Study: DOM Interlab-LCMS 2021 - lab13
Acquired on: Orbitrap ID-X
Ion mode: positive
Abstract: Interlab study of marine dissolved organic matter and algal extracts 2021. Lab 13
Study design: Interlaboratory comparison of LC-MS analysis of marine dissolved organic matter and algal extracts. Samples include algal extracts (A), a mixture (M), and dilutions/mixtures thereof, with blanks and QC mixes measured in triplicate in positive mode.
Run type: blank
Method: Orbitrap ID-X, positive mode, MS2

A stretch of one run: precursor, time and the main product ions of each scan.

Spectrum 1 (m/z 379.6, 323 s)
71.2 <4>
105.1 <5>
173.5 <5>
232.3 <76>
233.3 <14>
250.3 <100>
251.3 <16>

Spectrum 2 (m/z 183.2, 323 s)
57.0 <15>
60.0 <13>
73.0 <9>
101.1 <9>
114.1 <100>
119.1 <40>
132.1 <15>
142.1 <12>
142.1 <9>
183.4 <11>

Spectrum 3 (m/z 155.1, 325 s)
55.1 <6>
73.0 <31>
73.1 <48>
91.0 <28>
114.1 <41>
114.2 <34>
114.6 <5>
132.1 <7>
155.3 <6>
155.3 <100>

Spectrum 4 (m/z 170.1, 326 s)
55.1 <73>
56.0 <39>
79.1 <34>
83.2 <41>
97.2 <43>
107.2 <41>
115.1 <100>
125.2 <46>
129.1 <39>
170.3 <36>

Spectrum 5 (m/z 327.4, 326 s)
95.1 <7>
95.1 <8>
99.1 <47>
153.2 <12>
161.3 <8>
173.5 <7>
233.3 <25>
251.3 <13>
327.4 <100>
327.6 <8>

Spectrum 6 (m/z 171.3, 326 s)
55.1 <33>
57.1 <6>
70.1 <7>
72.1 <82>
83.2 <19>
89.2 <76>
108.1 <7>
130.3 <8>
131.1 <15>
171.3 <100>

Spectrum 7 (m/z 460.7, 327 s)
89.1 <18>
103.1 <100>
103.2 <9>
133.2 <11>
147.2 <13>
173.5 <44>
207.3 <7>
235.4 <9>
397.6 <14>
443.7 <13>

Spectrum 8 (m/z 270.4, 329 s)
95.3 <4>
100.5 <4>
173.5 <11>
173.5 <17>
196.3 <28>
202.7 <4>
214.3 <58>
229.5 <6>
270.4 <100>
270.5 <11>

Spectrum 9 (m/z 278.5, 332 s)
149.2 <18>
151.2 <22>
166.3 <58>
170.1 <11>
173.5 <4>
201.2 <27>
214.1 <26>
219.3 <100>
237.2 <6>
278.5 <61>

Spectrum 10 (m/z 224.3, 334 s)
93.2 <43>
114.1 <48>
121.2 <17>
126.2 <22>
132.1 <23>
160.1 <24>
165.2 <27>
168.3 <100>
224.4 <72>
224.4 <42>

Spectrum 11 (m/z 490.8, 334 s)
87.1 <28>
89.1 <71>
103.1 <100>
131.2 <13>
133.2 <58>
147.2 <14>
177.3 <23>
473.7 <60>
474.7 <14>
490.8 <14>

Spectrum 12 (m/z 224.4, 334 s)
93.2 <55>
114.1 <57>
121.2 <21>
126.2 <20>
132.1 <29>
160.1 <31>
165.2 <35>
168.3 <100>
224.4 <91>
224.4 <42>

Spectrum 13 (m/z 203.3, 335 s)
55.1 <16>
71.1 <13>
76.1 <16>
83.2 <20>
121.2 <97>
203.3 <100>

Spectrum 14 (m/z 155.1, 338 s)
55.1 <13>
73.0 <34>
73.1 <58>
91.0 <26>
109.1 <11>
114.1 <34>
114.2 <38>
132.1 <24>
155.1 <9>
155.3 <100>

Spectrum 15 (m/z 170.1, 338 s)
55.1 <8>
56.0 <40>
97.1 <29>
115.1 <100>
129.1 <67>
138.1 <8>
147.1 <18>
170.2 <11>
170.3 <24>
170.3 <11>

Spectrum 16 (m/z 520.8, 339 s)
87.1 <8>
89.1 <100>
133.2 <89>
134.2 <7>
173.5 <5>
177.3 <26>
221.4 <5>
503.8 <60>
504.8 <26>
520.8 <22>

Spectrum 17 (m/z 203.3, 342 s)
55.1 <16>
71.1 <16>
76.1 <14>
83.2 <21>
121.2 <94>
203.3 <100>

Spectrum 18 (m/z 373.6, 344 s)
69.1 <5>
82.0 <5>
114.2 <56>
173.5 <7>
173.5 <17>
228.4 <100>
229.4 <10>
355.6 <17>
356.6 <6>
373.6 <15>

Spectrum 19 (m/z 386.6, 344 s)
85.6 <6>
87.1 <100>
89.1 <13>
103.1 <6>
114.2 <8>
133.2 <11>
173.5 <11>
188.1 <6>
196.6 <6>
369.6 <8>

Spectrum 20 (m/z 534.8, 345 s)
87.1 <20>
89.1 <58>
103.1 <100>
131.2 <13>
133.2 <56>
173.5 <59>
177.3 <15>
517.8 <49>
518.8 <20>
534.8 <21>

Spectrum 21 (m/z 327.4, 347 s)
95.1 <9>
95.1 <8>
99.1 <40>
152.2 <8>
153.2 <14>
173.5 <35>
175.2 <10>
233.3 <21>
251.3 <13>
327.4 <100>

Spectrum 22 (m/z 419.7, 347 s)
71.2 <51>
85.2 <34>
146.9 <6>
149.2 <100>
150.2 <6>
171.3 <8>
173.5 <16>
201.3 <7>
250.3 <5>
402.6 <7>

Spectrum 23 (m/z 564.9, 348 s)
87.1 <11>
89.1 <100>
133.2 <85>
134.2 <7>
173.5 <5>
177.3 <27>
221.4 <6>
547.9 <52>
548.9 <28>
564.9 <30>

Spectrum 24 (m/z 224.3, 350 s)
79.1 <18>
93.2 <58>
114.1 <65>
121.2 <24>
132.1 <31>
142.1 <23>
155.1 <15>
160.1 <38>
165.2 <38>
224.4 <100>

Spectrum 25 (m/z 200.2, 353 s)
56.0 <56>
73.0 <8>
91.0 <7>
115.1 <100>
126.1 <8>
136.1 <21>
138.1 <32>
154.1 <15>
159.1 <27>
177.1 <13>

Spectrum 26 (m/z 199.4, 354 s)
56.0 <53>
74.2 <62>
97.1 <26>
100.2 <17>
115.1 <100>
136.1 <30>
154.1 <11>
158.3 <11>
159.1 <37>
199.4 <24>

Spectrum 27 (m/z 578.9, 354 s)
87.1 <34>
89.1 <76>
103.1 <100>
133.2 <58>
173.5 <21>
173.5 <23>
177.3 <19>
561.9 <52>
562.9 <29>
578.9 <44>

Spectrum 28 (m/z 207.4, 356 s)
59.1 <6>
73.1 <8>
85.0 <100>
89.1 <7>
103.1 <20>
121.1 <11>
126.1 <22>
144.1 <22>
167.2 <6>
173.5 <9>

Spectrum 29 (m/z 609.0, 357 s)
87.1 <14>
89.1 <100>
131.2 <6>
133.2 <77>
134.2 <5>
177.3 <23>
221.4 <6>
591.9 <54>
593.0 <24>
609.0 <31>

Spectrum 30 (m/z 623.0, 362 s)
87.1 <26>
89.1 <63>
103.1 <100>
131.2 <12>
133.2 <57>
173.5 <14>
177.3 <17>
605.9 <58>
606.9 <19>
623.0 <53>

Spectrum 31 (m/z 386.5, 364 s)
78.7 <4>
173.0 <4>
173.5 <33>
204.3 <11>
267.4 <6>
310.5 <13>
327.5 <27>
328.5 <5>
368.5 <6>
386.5 <100>

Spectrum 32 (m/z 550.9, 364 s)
77.1 <10>
95.1 <28>
145.2 <23>
147.2 <100>
173.5 <16>
189.3 <13>
191.3 <32>
235.3 <17>
497.8 <21>
498.8 <18>

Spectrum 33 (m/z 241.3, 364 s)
116.1 <14>
121.2 <4>
132.1 <26>
150.1 <5>
160.1 <22>
173.5 <12>
178.2 <9>
200.4 <7>
223.4 <5>
241.3 <100>

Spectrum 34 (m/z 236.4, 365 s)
69.1 <9>
110.1 <11>
113.2 <100>
127.1 <7>
138.2 <13>
154.1 <7>
173.1 <7>
173.5 <5>
195.3 <38>
214.1 <6>

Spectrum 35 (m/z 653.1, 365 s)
87.1 <15>
89.1 <100>
131.2 <5>
133.2 <90>
134.2 <5>
177.3 <27>
221.4 <6>
636.0 <51>
637.0 <17>
653.1 <41>

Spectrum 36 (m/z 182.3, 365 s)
82.1 <82>
91.1 <18>
114.1 <19>
117.1 <23>
118.1 <13>
119.2 <18>
140.1 <36>
141.1 <14>
150.2 <15>
182.3 <100>

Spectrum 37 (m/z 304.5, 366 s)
82.1 <11>
105.1 <7>
150.2 <7>
182.3 <100>
304.5 <81>

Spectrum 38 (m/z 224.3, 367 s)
79.1 <18>
93.2 <51>
114.1 <52>
121.2 <21>
132.1 <27>
142.1 <21>
155.1 <14>
160.1 <30>
165.2 <37>
224.4 <100>

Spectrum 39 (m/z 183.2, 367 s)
57.0 <19>
60.0 <13>
73.0 <15>
91.0 <13>
114.1 <100>
119.1 <43>
132.1 <17>
142.1 <17>
142.1 <17>
183.4 <12>

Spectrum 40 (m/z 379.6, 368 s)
71.2 <8>
105.1 <5>
173.5 <5>
204.3 <4>
232.3 <85>
233.3 <15>
250.3 <100>
251.3 <20>

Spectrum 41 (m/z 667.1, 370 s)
87.1 <28>
89.1 <50>
103.1 <100>
133.2 <55>
147.2 <16>
173.5 <28>
173.5 <16>
650.0 <42>
651.0 <16>
667.1 <46>

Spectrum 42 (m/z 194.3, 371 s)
58.1 <29>
107.2 <13>
112.1 <10>
112.1 <8>
130.1 <7>
135.2 <99>
149.2 <14>
173.5 <16>
194.3 <5>
194.3 <100>

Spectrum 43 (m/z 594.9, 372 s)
77.1 <14>
95.1 <25>
145.2 <22>
147.2 <100>
173.5 <13>
189.3 <11>
191.3 <32>
541.8 <23>
542.8 <15>
594.9 <13>

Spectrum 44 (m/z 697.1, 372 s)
87.1 <18>
89.1 <100>
133.2 <85>
173.5 <14>
175.3 <5>
177.3 <29>
221.4 <6>
680.1 <44>
681.1 <23>
697.1 <35>

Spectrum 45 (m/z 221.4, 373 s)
58.1 <10>
71.1 <11>
92.1 <8>
112.1 <21>
115.1 <8>
115.2 <100>
119.2 <10>
158.1 <12>
173.5 <10>
173.5 <19>

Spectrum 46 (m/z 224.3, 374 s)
58.1 <14>
79.1 <19>
93.2 <60>
114.1 <57>
121.2 <23>
132.1 <31>
142.1 <21>
160.1 <30>
165.2 <39>
224.4 <100>

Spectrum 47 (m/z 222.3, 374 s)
58.1 <44>
91.1 <27>
112.1 <23>
118.2 <7>
119.2 <40>
135.2 <33>
140.1 <14>
163.2 <17>
178.3 <33>
222.3 <100>

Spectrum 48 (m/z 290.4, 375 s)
68.1 <6>
105.1 <11>
108.2 <7>
136.2 <58>
168.3 <100>
173.5 <5>
232.3 <8>
250.3 <7>
290.4 <30>

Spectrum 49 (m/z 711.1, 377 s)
87.1 <26>
89.1 <68>
103.1 <100>
131.2 <11>
133.2 <51>
147.2 <11>
177.3 <16>
694.1 <34>
695.1 <24>
711.1 <49>

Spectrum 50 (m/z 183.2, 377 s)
57.0 <17>
73.0 <10>
91.0 <11>
101.1 <15>
114.1 <100>
119.1 <47>
132.1 <20>
142.1 <12>
142.1 <16>
183.4 <10>

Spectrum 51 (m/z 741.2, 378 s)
87.1 <25>
89.1 <100>
133.2 <86>
173.5 <17>
173.5 <10>
177.3 <31>
221.4 <7>
724.2 <46>
725.2 <23>
741.2 <47>

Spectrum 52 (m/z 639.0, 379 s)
95.1 <32>
145.2 <23>
147.2 <100>
173.5 <32>
189.3 <13>
191.3 <36>
235.3 <16>
585.9 <39>
586.9 <12>
639.0 <22>

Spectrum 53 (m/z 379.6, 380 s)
73.1 <22>
89.1 <100>
133.2 <57>
177.3 <29>
199.3 <12>
221.4 <18>
232.3 <86>
233.3 <13>
250.3 <100>
362.6 <12>

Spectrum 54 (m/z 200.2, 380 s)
56.0 <47>
97.1 <10>
115.1 <100>
126.1 <7>
136.1 <20>
138.1 <35>
154.1 <20>
159.1 <31>
177.1 <15>
200.3 <32>

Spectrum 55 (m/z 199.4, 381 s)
56.0 <47>
74.2 <70>
97.1 <25>
100.2 <23>
115.1 <100>
136.1 <37>
138.1 <10>
158.3 <9>
159.1 <40>
199.4 <28>

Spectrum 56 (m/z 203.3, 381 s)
55.1 <11>
66.6 <6>
71.1 <6>
76.1 <20>
83.2 <16>
90.6 <6>
121.2 <100>
173.5 <7>
173.5 <10>
203.3 <93>

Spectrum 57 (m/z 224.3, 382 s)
79.1 <16>
93.2 <54>
114.1 <54>
121.2 <23>
132.1 <26>
142.1 <21>
155.1 <15>
160.1 <30>
165.2 <37>
224.4 <100>

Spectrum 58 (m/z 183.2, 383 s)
57.0 <15>
60.0 <18>
73.0 <21>
114.1 <100>
119.1 <77>
132.1 <48>
142.1 <36>
155.1 <23>
173.5 <13>
183.4 <20>

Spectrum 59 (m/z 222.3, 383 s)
58.1 <59>
91.1 <31>
112.1 <29>
118.2 <11>
119.2 <48>
135.2 <36>
140.1 <17>
163.2 <27>
178.3 <45>
222.3 <100>

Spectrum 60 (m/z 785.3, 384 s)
87.1 <16>
89.1 <83>
131.2 <11>
133.2 <100>
134.2 <10>
173.5 <17>
177.3 <38>
768.2 <50>
769.2 <34>
785.3 <59>

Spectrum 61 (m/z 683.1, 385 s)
95.1 <26>
118.1 <12>
145.2 <22>
147.2 <100>
173.5 <42>
189.3 <12>
191.3 <35>
630.0 <19>
631.0 <16>
683.1 <21>

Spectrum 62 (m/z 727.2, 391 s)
95.1 <29>
118.1 <14>
121.2 <12>
145.2 <28>
147.2 <100>
173.5 <32>
191.3 <35>
235.3 <11>
674.1 <22>
727.2 <13>

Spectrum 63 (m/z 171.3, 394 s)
55.1 <22>
57.1 <7>
70.1 <3>
72.1 <83>
83.2 <17>
89.2 <61>
130.3 <10>
149.1 <7>
171.3 <100>

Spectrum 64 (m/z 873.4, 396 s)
133.2 <100>
173.5 <38>
173.5 <44>
177.3 <36>
248.4 <13>
278.5 <13>
772.5 <13>
856.4 <18>
857.4 <49>
873.4 <36>

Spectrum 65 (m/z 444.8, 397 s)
73.1 <18>
80.1 <14>
87.1 <11>
89.1 <100>
102.2 <12>
133.2 <74>
177.3 <40>
199.3 <20>
221.4 <27>
428.7 <33>

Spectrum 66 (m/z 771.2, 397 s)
95.1 <25>
118.1 <11>
145.2 <21>
147.2 <100>
173.5 <17>
173.5 <76>
189.3 <10>
191.3 <56>
718.1 <24>
771.2 <22>

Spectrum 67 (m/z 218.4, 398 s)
57.1 <5>
70.1 <6>
88.2 <13>
106.2 <7>
115.1 <11>
177.1 <8>
195.2 <9>
200.4 <8>
218.2 <5>
218.4 <100>

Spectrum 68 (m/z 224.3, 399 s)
79.1 <19>
93.2 <60>
114.1 <59>
121.2 <26>
132.1 <29>
142.1 <20>
155.1 <16>
160.1 <32>
165.2 <40>
224.4 <100>

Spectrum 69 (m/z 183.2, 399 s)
73.0 <16>
91.0 <12>
101.2 <12>
114.1 <100>
119.1 <70>
132.1 <49>
142.1 <40>
155.1 <24>
160.1 <16>
183.4 <14>

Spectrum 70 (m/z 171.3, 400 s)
55.1 <27>
70.1 <4>
72.1 <92>
83.2 <23>
89.2 <64>
130.2 <5>
130.3 <8>
131.1 <7>
171.3 <100>

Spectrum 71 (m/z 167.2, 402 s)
57.1 <27>
75.1 <15>
85.0 <100>
103.1 <30>
107.2 <8>
126.1 <10>
146.8 <8>
149.2 <12>
152.8 <8>
164.2 <8>

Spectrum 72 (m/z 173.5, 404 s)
86.1 <100>
173.3 <6>
173.5 <14>
173.5 <25>

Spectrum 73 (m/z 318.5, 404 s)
82.1 <15>
105.1 <4>
119.2 <5>
150.2 <6>
173.5 <10>
196.3 <100>
318.5 <64>

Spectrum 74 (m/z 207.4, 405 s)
55.1 <26>
57.1 <52>
83.2 <7>
89.1 <100>
101.2 <8>
133.2 <13>
151.2 <11>

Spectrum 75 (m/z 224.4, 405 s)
55.1 <17>
57.1 <32>
89.1 <100>
101.2 <12>
114.1 <11>
133.2 <29>
145.3 <13>
151.2 <37>
207.4 <46>
224.4 <14>

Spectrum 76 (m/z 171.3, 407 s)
55.1 <25>
72.1 <91>
83.2 <23>
89.2 <62>
149.1 <4>
171.3 <100>

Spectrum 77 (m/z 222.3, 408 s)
58.1 <41>
91.1 <22>
112.1 <25>
119.2 <42>
135.2 <25>
140.1 <16>
163.2 <18>
173.5 <9>
178.3 <33>
222.3 <100>

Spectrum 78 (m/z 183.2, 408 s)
73.0 <20>
99.1 <21>
114.1 <100>
119.1 <61>
132.1 <50>
142.1 <49>
155.1 <30>
160.1 <25>
173.5 <19>
183.2 <14>

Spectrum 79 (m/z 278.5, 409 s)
149.2 <12>
151.2 <18>
166.3 <40>
170.1 <8>
173.5 <13>
173.5 <20>
201.2 <28>
214.1 <15>
219.3 <100>
278.5 <47>

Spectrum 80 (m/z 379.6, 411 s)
71.2 <9>
105.1 <7>
173.5 <5>
204.3 <5>
232.3 <79>
233.3 <14>
250.3 <100>
251.3 <15>

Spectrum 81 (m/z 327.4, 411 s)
59.1 <15>
99.1 <36>
99.3 <8>
152.2 <8>
153.2 <15>
173.5 <8>
173.5 <13>
233.3 <22>
251.3 <11>
327.4 <100>

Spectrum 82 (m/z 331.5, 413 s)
69.2 <4>
78.3 <4>
85.6 <4>
98.8 <4>
99.1 <6>
149.2 <63>
173.5 <19>
238.3 <5>
252.8 <5>
331.5 <100>

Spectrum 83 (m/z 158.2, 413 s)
68.1 <12>
85.1 <11>
95.2 <8>
100.2 <4>
110.2 <9>
116.1 <4>
158.2 <100>
158.3 <29>
158.3 <18>
158.3 <5>

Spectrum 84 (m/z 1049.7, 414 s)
161.7 <9>
173.5 <46>
173.5 <100>
325.9 <11>
382.5 <9>
524.1 <10>
568.9 <10>
589.2 <9>
921.5 <10>
948.6 <10>

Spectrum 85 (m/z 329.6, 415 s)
99.1 <15>
114.2 <100>
124.8 <6>
173.5 <45>
227.4 <7>
228.4 <19>
245.4 <9>
263.0 <6>
329.5 <12>
329.6 <20>

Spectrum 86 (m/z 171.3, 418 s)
55.1 <24>
72.1 <84>
83.2 <20>
89.2 <62>
171.3 <100>

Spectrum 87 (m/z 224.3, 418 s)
58.1 <14>
79.1 <16>
93.2 <61>
114.1 <79>
121.2 <24>
132.1 <11>
142.1 <47>
160.1 <17>
165.2 <42>
224.4 <100>

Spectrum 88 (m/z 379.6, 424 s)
71.2 <5>
105.1 <6>
173.5 <9>
232.3 <69>
233.3 <12>
250.3 <100>
251.3 <13>
324.4 <4>

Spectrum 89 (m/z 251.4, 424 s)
55.1 <15>
57.1 <23>
59.1 <28>
89.1 <100>
101.2 <6>
133.2 <30>
145.3 <9>
173.5 <8>
195.3 <10>
251.4 <11>

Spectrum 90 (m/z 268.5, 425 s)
55.1 <12>
57.1 <20>
89.1 <100>
101.2 <13>
107.2 <9>
133.2 <31>
145.3 <19>
173.5 <10>
195.3 <19>
251.4 <68>

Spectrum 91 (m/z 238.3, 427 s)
56.1 <3>
58.1 <7>
83.1 <11>
108.2 <7>
124.2 <3>
148.2 <34>
156.2 <7>
173.5 <4>
238.3 <100>
238.4 <3>

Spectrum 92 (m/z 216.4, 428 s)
69.1 <21>
93.2 <8>
95.2 <7>
107.2 <12>
135.3 <24>
152.3 <19>
153.3 <16>
170.3 <13>
173.5 <11>
198.3 <100>

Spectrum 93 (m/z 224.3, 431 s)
79.1 <19>
93.2 <61>
114.1 <65>
121.2 <27>
132.1 <28>
142.1 <20>
155.1 <20>
160.1 <31>
165.2 <39>
224.4 <100>

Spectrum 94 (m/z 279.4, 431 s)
149.2 <5>
201.2 <11>
219.3 <35>
279.4 <100>
279.5 <2>

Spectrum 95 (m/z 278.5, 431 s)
149.2 <9>
151.2 <12>
166.3 <25>
170.1 <7>
173.5 <14>
214.1 <15>
219.3 <100>
237.2 <9>
278.5 <35>

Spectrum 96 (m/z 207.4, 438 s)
55.1 <14>
57.1 <26>
85.0 <100>
89.1 <53>
103.1 <15>
121.1 <7>
126.1 <24>
133.2 <8>
144.1 <28>
151.2 <7>

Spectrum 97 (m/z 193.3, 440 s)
59.1 <10>
75.1 <34>
91.1 <100>
108.1 <17>
119.2 <16>
146.8 <6>
152.1 <7>
173.5 <9>
193.3 <9>
193.3 <24>

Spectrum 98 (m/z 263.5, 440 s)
125.2 <14>
148.2 <6>
207.3 <100>
263.5 <81>

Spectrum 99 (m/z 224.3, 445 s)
93.2 <64>
114.1 <67>
121.2 <25>
132.1 <33>
142.1 <20>
155.1 <23>
160.1 <29>
165.2 <38>
183.2 <18>
224.4 <100>

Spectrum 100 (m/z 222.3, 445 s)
58.1 <45>
91.1 <30>
112.1 <31>
118.2 <11>
119.2 <51>
135.2 <32>
140.1 <16>
163.2 <24>
178.3 <45>
222.3 <100>
